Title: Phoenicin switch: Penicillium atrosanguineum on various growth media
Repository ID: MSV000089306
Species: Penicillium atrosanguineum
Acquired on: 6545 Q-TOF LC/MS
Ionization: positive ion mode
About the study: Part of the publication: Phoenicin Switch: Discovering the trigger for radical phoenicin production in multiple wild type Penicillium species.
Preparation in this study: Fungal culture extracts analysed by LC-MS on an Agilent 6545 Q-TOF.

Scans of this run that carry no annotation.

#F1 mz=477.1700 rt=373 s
477.177:100 460.174:39 459.166:15 415.177:71 397.165:16 371.150:15 269.129:16 225.103:42 197.108:77 191.081:17

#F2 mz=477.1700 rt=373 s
287.102:5 270.099:13 241.097:5 234.112:4 225.102:11 213.103:19 200.095:14 197.108:100 191.081:14 156.081:6

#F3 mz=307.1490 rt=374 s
290.146:1 289.144:100 271.133:13 261.148:2 215.070:1 201.054:2 191.034:1 189.054:3 187.038:6 175.039:12

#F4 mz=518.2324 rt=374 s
500.229:16 458.183:1 441.174:2 440.172:100 228.076:3 213.103:29 201.103:1 185.107:2

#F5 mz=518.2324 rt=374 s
240.077:3 228.076:12 214.104:1 213.102:75 199.074:1 186.111:2 185.108:100 173.107:2 168.081:3 144.080:2

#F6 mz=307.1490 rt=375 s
290.146:1 289.143:100 271.133:13 201.055:1 191.033:2 189.055:3 187.038:5 175.039:13 55.054:1

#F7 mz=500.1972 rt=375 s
500.204:100 457.217:1 456.213:30 440.171:3 418.117:5 377.090:5 372.114:1 256.095:13 213.100:1

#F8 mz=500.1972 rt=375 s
500.203:32 457.221:3 456.214:41 394.128:2 377.091:2 359.079:17 331.085:6 257.097:2 256.094:100 213.102:7

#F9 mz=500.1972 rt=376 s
359.080:24 334.101:9 313.075:43 287.096:37 256.094:100 248.970:17 213.103:18 185.108:51 148.035:20 84.960:40

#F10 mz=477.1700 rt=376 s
477.176:100 460.173:45 459.165:21 415.176:65 371.150:16 269.126:20 234.112:23 225.102:41 197.107:80 191.081:20

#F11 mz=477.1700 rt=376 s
270.099:16 269.128:7 241.097:9 234.113:15 227.108:9 225.102:15 213.103:24 200.094:14 197.108:100 191.081:21

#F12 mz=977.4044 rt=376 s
843.307:1 515.265:2 501.207:5 500.204:100 457.219:4 456.214:60 298.109:3 257.098:5 256.094:53 223.112:2

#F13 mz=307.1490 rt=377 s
290.147:2 289.143:100 271.133:13 261.147:2 201.054:2 193.050:1 189.054:3 187.038:3 175.040:14 55.055:2

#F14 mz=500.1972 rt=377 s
500.205:25 456.214:55 377.088:8 360.082:3 359.080:24 331.085:6 313.073:4 256.095:100 223.111:2 213.102:7

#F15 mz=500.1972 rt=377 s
359.079:28 313.074:55 287.096:31 269.084:28 256.095:100 248.972:16 213.101:27 185.109:31 176.984:14 84.959:26

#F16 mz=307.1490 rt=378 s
289.144:100 271.133:11 261.147:2 215.071:1 201.054:2 193.049:1 191.034:1 189.054:3 187.039:3 175.038:11

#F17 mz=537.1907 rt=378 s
537.196:13 519.185:11 475.198:87 457.188:7 286.118:8 242.128:41 234.075:100 225.102:11 213.101:11 174.055:8

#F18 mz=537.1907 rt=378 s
475.197:8 361.164:4 242.128:23 234.076:100 225.102:15 213.102:29 197.107:36 192.065:24 174.054:83 120.044:3

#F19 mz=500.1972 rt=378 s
500.204:100 457.220:1 456.214:28 440.166:2 418.114:12 414.164:1 377.089:11 359.078:2 256.093:14 194.116:1

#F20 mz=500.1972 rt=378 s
500.203:30 457.216:2 456.212:38 377.090:6 359.080:26 331.082:8 313.073:2 257.098:3 256.094:100 213.099:5

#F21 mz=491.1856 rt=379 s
473.182:27 455.171:88 427.176:32 286.126:3 285.123:100 257.129:27 241.062:3 225.103:3 213.103:22 185.108:3

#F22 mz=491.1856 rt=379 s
427.177:20 285.121:14 284.118:14 257.128:100 225.102:57 213.102:15 197.107:33 185.107:57 185.070:9 183.092:99

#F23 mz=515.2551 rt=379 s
515.262:100 487.267:21 483.163:13 427.176:5 411.146:4 340.197:4 297.121:5 256.057:7 220.143:4 140.071:5

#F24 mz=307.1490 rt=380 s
307.152:1 290.147:2 289.143:100 271.132:10 261.147:3 201.053:1 189.055:2 187.039:4 175.039:18 55.053:2

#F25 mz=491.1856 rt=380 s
473.179:27 456.172:7 455.170:96 445.188:5 427.175:31 285.122:100 257.128:31 241.058:5 213.101:19 158.059:5

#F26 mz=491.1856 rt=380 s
427.175:20 284.118:10 257.129:75 225.101:53 213.102:13 197.106:23 185.107:56 185.071:14 183.091:100 167.060:11

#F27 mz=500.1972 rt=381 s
500.203:100 456.213:32 418.116:23 378.092:2 377.092:12 359.077:3 331.085:3 298.104:2 256.094:17 224.078:2

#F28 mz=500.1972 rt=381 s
500.203:59 456.212:61 377.087:14 359.078:78 332.087:5 331.084:38 313.075:8 298.102:5 256.093:100 213.098:6

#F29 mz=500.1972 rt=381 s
359.080:100 313.074:89 287.096:35 269.087:43 259.100:20 256.092:70 248.970:21 185.104:20 157.101:19 84.959:48

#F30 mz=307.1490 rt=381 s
290.145:2 289.144:100 271.132:11 261.148:2 201.055:2 191.032:2 189.054:3 187.039:5 175.039:15 55.054:2

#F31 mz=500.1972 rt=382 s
500.203:100 457.220:1 456.215:22 418.117:9 377.088:11 359.076:4 349.161:2 298.056:1 256.093:14 111.080:2

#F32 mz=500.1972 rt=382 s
500.203:42 456.214:39 394.127:5 377.085:10 372.105:4 359.080:54 331.085:10 313.075:6 267.096:6 256.093:100

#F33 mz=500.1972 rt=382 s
359.078:44 331.085:12 313.075:68 287.096:43 269.087:20 256.095:100 213.098:22 204.980:12 86.051:11 84.958:67

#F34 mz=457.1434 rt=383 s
439.140:70 395.150:95 329.038:12 269.091:84 259.069:18 256.095:12 229.061:100 225.103:14 211.085:38 189.064:11

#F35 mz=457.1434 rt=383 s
439.136:23 395.148:57 367.153:18 269.092:100 251.082:14 241.061:32 223.086:19 215.080:14 211.087:52 189.065:9

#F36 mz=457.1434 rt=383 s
241.061:6 225.104:10 223.086:22 213.068:6 211.087:24 199.049:7 197.104:11 195.091:100 183.092:29 129.068:7

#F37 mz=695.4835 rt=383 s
695.490:26 677.483:100 659.470:98 641.461:50 623.460:10 443.301:33 425.288:23 307.156:7 230.156:6 189.069:16

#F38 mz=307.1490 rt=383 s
290.145:3 289.143:100 271.133:15 261.148:2 215.070:1 201.053:1 191.034:1 189.054:3 187.039:4 175.039:13

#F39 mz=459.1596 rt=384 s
441.154:35 397.165:55 377.090:6 369.171:15 271.107:100 243.112:14 241.061:11 229.060:56 213.102:93 58.065:6

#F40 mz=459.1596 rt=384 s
459.164:21 397.166:23 369.171:24 271.108:100 243.112:58 241.061:11 229.061:10 213.102:73 185.107:11 58.065:7

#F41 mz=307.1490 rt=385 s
289.143:100 271.133:14 261.149:3 201.054:2 189.053:3 187.038:5 175.039:18 174.031:1 109.100:1 77.038:1

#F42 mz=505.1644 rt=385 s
505.171:71 488.168:100 487.161:18 443.170:59 383.150:54 256.083:12 233.092:99 211.086:25 199.086:9 183.092:51

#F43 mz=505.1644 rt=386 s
383.149:10 273.087:7 256.084:27 233.092:50 227.081:7 211.086:7 199.087:35 197.071:12 183.092:100 173.071:18

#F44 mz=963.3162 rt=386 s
460.170:3 459.167:100 441.156:10 397.166:30 369.171:8 271.108:54 243.113:11 241.060:5 229.061:17 213.102:46

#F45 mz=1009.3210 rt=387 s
506.173:2 505.172:100 488.168:31 487.160:11 443.171:28 383.149:9 273.084:1 233.092:10 211.085:3 183.092:4

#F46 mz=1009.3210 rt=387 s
488.169:35 443.170:13 383.149:27 256.084:31 233.092:100 211.086:17 199.086:23 197.070:13 183.092:92 173.070:18

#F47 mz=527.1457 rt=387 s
527.153:100 509.143:45 483.163:6 465.154:26 405.128:3 383.151:2 326.083:2 325.078:12 295.067:5 255.073:28

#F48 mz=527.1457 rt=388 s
527.152:6 509.143:15 483.162:9 465.149:18 423.138:4 325.080:23 295.069:12 278.066:13 265.067:13 255.074:100

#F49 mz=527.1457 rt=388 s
269.054:100 255.071:63 203.058:27 199.087:31 197.070:80 195.052:75 183.087:59 169.075:33 156.079:29 146.057:37

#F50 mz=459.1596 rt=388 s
459.166:20 441.155:7 397.166:24 369.171:23 271.108:100 243.113:54 241.061:9 229.061:9 213.103:71 185.108:11

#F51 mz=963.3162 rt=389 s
460.169:4 459.167:100 441.156:9 397.166:28 369.171:7 271.108:53 243.113:9 241.061:5 229.061:16 213.102:42

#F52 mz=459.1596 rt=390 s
459.166:19 397.166:24 369.170:25 271.108:100 243.113:57 241.061:12 229.061:9 213.102:74 185.108:9 58.065:10

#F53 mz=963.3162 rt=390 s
459.166:100 441.156:12 397.166:26 369.169:7 271.108:54 243.112:10 241.060:7 229.061:21 213.102:43 58.065:5

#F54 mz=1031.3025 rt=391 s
527.153:56 509.144:56 483.165:27 465.150:53 405.135:4 325.079:32 295.070:26 278.065:12 255.074:100 208.062:5

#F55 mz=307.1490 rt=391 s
307.148:2 290.148:2 289.144:100 271.132:14 261.147:2 191.033:3 189.054:3 187.040:4 175.039:19 135.045:2

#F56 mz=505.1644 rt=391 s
505.171:70 488.168:100 487.160:21 443.170:49 383.150:52 256.085:13 233.092:94 211.086:19 199.086:12 183.091:38

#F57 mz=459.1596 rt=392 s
459.164:22 441.155:10 397.164:30 369.170:29 271.107:100 243.112:58 241.060:10 229.060:11 213.102:95 185.107:12

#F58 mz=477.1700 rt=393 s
441.156:25 423.145:6 413.160:19 397.165:8 369.170:11 241.060:5 213.103:100 200.094:12 197.071:28 172.099:5

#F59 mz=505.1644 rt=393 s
505.171:76 488.168:88 487.160:12 443.170:49 383.150:43 273.087:14 256.085:18 233.092:100 211.086:31 183.092:48

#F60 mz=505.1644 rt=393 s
488.168:7 383.148:11 273.086:12 256.083:21 233.092:49 227.081:10 199.086:30 197.070:11 183.092:100 173.070:18

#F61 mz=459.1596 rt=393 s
459.165:23 397.166:27 369.171:24 271.107:70 243.112:47 241.060:18 213.102:100 197.071:15 185.107:11 183.091:11

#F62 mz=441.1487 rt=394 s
441.154:81 423.145:21 413.159:63 397.165:20 369.167:19 213.102:27 200.094:44 197.071:100 173.071:19 172.100:25

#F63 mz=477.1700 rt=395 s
459.165:4 442.163:26 441.156:100 423.146:2 413.160:5 397.166:6 241.061:2 213.102:17 200.095:2 197.071:4

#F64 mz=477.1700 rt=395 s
441.156:28 423.144:5 413.160:21 397.166:10 395.150:5 369.170:11 241.060:7 213.102:100 200.094:14 197.071:32

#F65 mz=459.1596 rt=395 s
441.157:8 413.161:12 397.166:20 369.170:18 271.107:45 243.112:35 241.063:14 213.103:100 197.070:24 185.108:10

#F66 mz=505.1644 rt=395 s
505.172:88 488.169:100 487.162:27 443.172:60 383.148:40 256.084:14 233.091:75 211.086:19 199.084:13 183.092:51

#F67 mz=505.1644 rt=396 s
383.150:10 273.087:10 256.085:34 233.092:47 227.080:12 199.086:28 197.071:13 183.092:100 173.071:25 158.061:11

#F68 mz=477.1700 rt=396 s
477.176:3 459.166:3 442.163:29 441.156:100 423.142:2 413.161:4 397.165:4 241.060:2 213.102:17 197.070:4

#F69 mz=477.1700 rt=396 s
441.156:25 423.144:8 413.161:21 397.164:7 369.170:11 241.060:7 213.102:100 200.094:15 197.071:24 172.099:8

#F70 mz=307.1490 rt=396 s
289.143:100 271.133:14 261.148:1 221.150:1 201.053:3 189.054:5 187.039:3 175.038:12 69.068:1 55.055:2

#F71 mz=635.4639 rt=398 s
635.469:6 617.462:17 599.449:9 581.440:62 383.278:9 366.270:5 365.269:100 237.221:7 147.066:4 129.054:20

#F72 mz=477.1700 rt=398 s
459.166:3 442.160:28 441.155:100 423.146:3 413.159:5 397.164:5 369.170:4 241.060:3 213.101:22 197.070:9

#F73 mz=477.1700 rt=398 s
441.154:23 423.145:8 413.159:18 369.169:9 241.060:6 213.102:100 200.094:18 197.070:26 173.070:6 172.099:7

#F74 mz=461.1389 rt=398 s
461.145:8 444.143:100 443.133:9 401.124:9 399.145:87 256.084:22 211.086:36 199.087:18 189.065:9 183.092:69

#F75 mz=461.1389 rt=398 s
444.142:2 401.123:3 353.139:3 256.084:23 227.082:7 211.085:6 199.086:41 189.065:8 183.092:100 171.091:3

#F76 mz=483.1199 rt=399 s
483.126:100 466.123:8 465.115:29 439.140:7 423.105:6 421.125:21 295.069:9 281.055:3 278.066:4 211.047:17

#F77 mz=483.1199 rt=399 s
465.115:21 439.138:19 423.107:31 421.127:17 419.124:8 295.069:9 281.052:15 278.064:8 211.047:100 209.043:14

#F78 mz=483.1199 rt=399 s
343.084:21 235.011:15 186.220:100 185.079:19 185.001:18 183.044:16 156.081:20 146.057:19 130.063:18 104.105:36

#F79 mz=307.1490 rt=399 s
289.144:100 271.133:12 203.072:2 201.054:5 191.034:2 189.055:1 187.036:4 175.039:12 69.069:2 67.052:1

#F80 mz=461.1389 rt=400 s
461.145:12 444.143:100 443.135:10 401.123:13 399.145:99 256.084:23 227.080:11 211.086:33 199.086:19 183.092:82

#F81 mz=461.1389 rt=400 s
425.124:3 401.124:5 256.084:22 238.074:3 227.081:6 211.086:5 199.086:44 189.065:8 183.092:100 171.092:3

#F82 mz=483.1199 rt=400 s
483.127:100 465.116:23 439.139:10 423.103:11 421.129:27 419.131:9 295.070:6 281.055:12 278.068:8 211.049:13

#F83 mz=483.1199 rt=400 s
483.125:26 465.119:33 423.107:27 421.131:23 419.130:45 361.098:23 295.072:40 240.099:52 211.048:100 184.070:22

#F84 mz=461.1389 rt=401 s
444.142:100 443.134:13 401.124:13 399.144:98 381.132:13 256.084:22 227.079:15 211.086:42 199.086:18 183.091:90

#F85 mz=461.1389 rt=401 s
401.124:5 273.086:3 256.083:25 227.081:10 211.085:8 199.086:45 189.065:6 183.091:100 171.091:3 156.080:3

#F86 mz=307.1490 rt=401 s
289.143:100 271.132:16 261.147:2 215.070:2 201.056:2 193.048:3 191.034:1 189.054:3 187.040:6 175.039:14

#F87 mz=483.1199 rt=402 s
466.123:24 465.117:100 423.103:27 421.128:53 295.069:20 280.199:14 278.060:18 211.051:47 186.215:22 86.096:15

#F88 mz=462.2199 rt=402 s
445.143:64 444.218:24 400.147:100 256.084:21 245.117:76 227.107:56 218.118:37 199.112:43 184.094:56 183.092:59

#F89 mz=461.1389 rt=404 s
444.141:88 399.145:100 273.087:14 256.084:21 227.080:10 213.067:11 211.086:35 199.084:23 189.066:17 183.091:59

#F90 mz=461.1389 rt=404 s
401.122:5 399.146:3 256.084:22 227.082:7 211.085:9 210.077:4 199.087:37 189.065:5 183.092:100 171.091:4

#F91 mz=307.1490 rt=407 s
290.145:2 289.143:100 271.133:15 201.054:3 189.055:2 187.039:4 175.038:12 173.025:2 69.071:2 55.053:2

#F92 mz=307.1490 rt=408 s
290.144:2 289.143:100 271.133:15 261.148:2 201.055:2 193.044:1 189.052:1 187.038:5 175.038:12 97.100:2

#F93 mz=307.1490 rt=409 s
290.147:2 289.143:100 271.133:17 261.148:4 247.133:2 215.070:3 193.049:3 189.052:3 187.039:7 175.039:11

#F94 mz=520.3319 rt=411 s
503.187:81 502.329:20 502.181:25 458.189:100 398.168:42 225.103:15 198.110:23 197.107:27 184.072:28 104.107:46

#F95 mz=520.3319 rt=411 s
520.339:83 502.327:12 271.103:11 233.092:10 214.106:11 213.103:11 198.110:36 197.107:36 184.073:100 104.107:81

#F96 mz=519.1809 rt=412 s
502.185:10 397.167:16 287.103:8 270.100:26 241.097:9 233.093:23 225.102:17 213.103:35 197.108:100 197.071:6

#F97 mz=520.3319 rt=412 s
503.189:89 502.180:22 458.191:100 398.170:44 234.095:7 233.092:11 226.106:16 225.102:13 198.110:24 197.107:26

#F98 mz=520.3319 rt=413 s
398.169:24 271.104:21 270.099:26 233.092:22 214.105:30 213.102:33 198.111:90 197.108:100 184.073:49 104.107:46

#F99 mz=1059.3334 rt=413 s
542.171:4 541.171:100 523.159:15 497.179:7 479.169:41 325.079:17 309.084:17 292.081:5 255.074:55 197.107:3

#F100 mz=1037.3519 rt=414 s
519.187:13 502.185:53 501.176:8 457.187:38 397.166:44 270.099:24 233.092:27 225.102:31 213.102:21 197.108:100
